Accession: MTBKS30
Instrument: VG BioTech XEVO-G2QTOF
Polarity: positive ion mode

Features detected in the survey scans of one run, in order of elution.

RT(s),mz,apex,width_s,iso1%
712,813.514,2.7e2,5,-
712,102.069,1.4e2,8,-
712,541.219,1.2e2,11,-
713,399.188,1.9e2,5,-
713,226.172,1.8e2,10,-
713,142.097,1.6e2,6,-
713,409.159,1.4e2,9,-
713,501.344,1.4e2,7,-
713,136.018,1.2e2,9,-
714,527.813,2.2e2,4,-
714,607.293,2.0e2,8,-
714,853.569,1.9e2,11,-
715,349.177,4.8e2,12,-
715,425.150,2.6e2,9,-
715,187.125,2.1e2,6,-
715,549.835,1.8e2,3,-
715,494.343,1.6e2,5,-
715,389.196,1.4e2,9,-
715,428.987,1.3e2,9,-
716,1013.696,2.3e2,9,-
716,1057.691,1.6e2,4,-
716,882.580,1.6e2,6,-
716,422.300,1.4e2,9,-
716,571.349,1.4e2,10,-
716,548.332,5.9e2,11,46
716,882.621,4.3e2,3,-
716,158.115,2.6e2,3,-
716,135.078,2.0e2,6,-
716,839.565,1.6e2,6,-
716,370.407,1.2e2,4,-
717,171.143,3.0e2,6,-
717,1013.662,2.6e2,8,-
717,537.868,2.0e2,11,-
717,1014.678,2.0e2,5,-
718,969.652,5.9e2,11,64
718,236.961,3.2e2,8,-
718,493.842,3.0e2,7,-
718,240.163,2.4e2,7,-
718,234.969,1.9e2,4,-
718,231.095,1.6e2,6,-
718,545.382,1.5e2,9,-
718,881.611,5.4e2,6,-
718,838.562,3.7e2,4,-
719,969.629,3.7e2,4,-
719,570.346,2.8e2,8,55
719,706.505,2.8e2,9,-
719,381.162,2.6e2,8,-
719,254.157,2.6e2,5,-
719,816.639,2.2e2,7,-
719,684.556,2.2e2,7,57
719,347.177,2.1e2,15,-
719,527.232,1.6e2,5,-
719,103.955,1.6e2,10,-
719,184.985,1.4e2,17,-
719,1057.710,1.3e2,7,-
719,431.007,1.3e2,9,-
721,112.086,4.8e2,5,-
721,482.295,3.8e2,7,24
721,772.619,3.0e2,8,-
721,750.510,3.0e2,6,75
721,728.592,2.8e2,6,36
721,548.831,2.5e2,5,-
721,538.368,2.0e2,7,-
721,381.171,1.8e2,9,-
721,136.021,1.6e2,11,-
721,246.117,1.5e2,9,-
721,279.101,1.5e2,10,-
721,1014.665,1.5e2,5,-
721,377.140,1.3e2,8,-
722,335.203,5.6e2,7,-
722,640.542,1.9e2,8,-
722,391.049,1.8e2,5,-
722,505.322,1.8e2,6,-
722,441.260,1.6e2,6,-
722,493.833,1.6e2,14,-
722,236.138,1.5e2,9,-
722,925.614,6.1e2,4,-
722,337.210,1.9e2,7,-
722,234.960,1.9e2,15,-
722,198.147,1.9e2,3,-
722,526.241,1.3e2,7,-
722,326.381,1.3e2,14,-
723,617.438,5.6e2,4,44
723,428.996,3.6e2,10,-
723,839.580,2.3e2,8,-
723,882.571,1.8e2,6,-
723,794.566,1.5e2,2,56
723,379.159,1.3e2,9,-
724,240.160,4.2e2,9,-
724,485.356,3.7e2,5,-
724,882.610,2.6e2,4,-
724,661.473,4.3e2,8,51
724,750.542,1.9e2,3,-
724,552.474,1.7e2,5,-
724,527.240,1.3e2,4,-
725,275.123,2.0e2,4,-
725,86.081,1.5e2,6,-
725,351.190,3.6e2,4,-
725,184.983,1.5e2,3,-
726,365.175,2.4e2,6,-
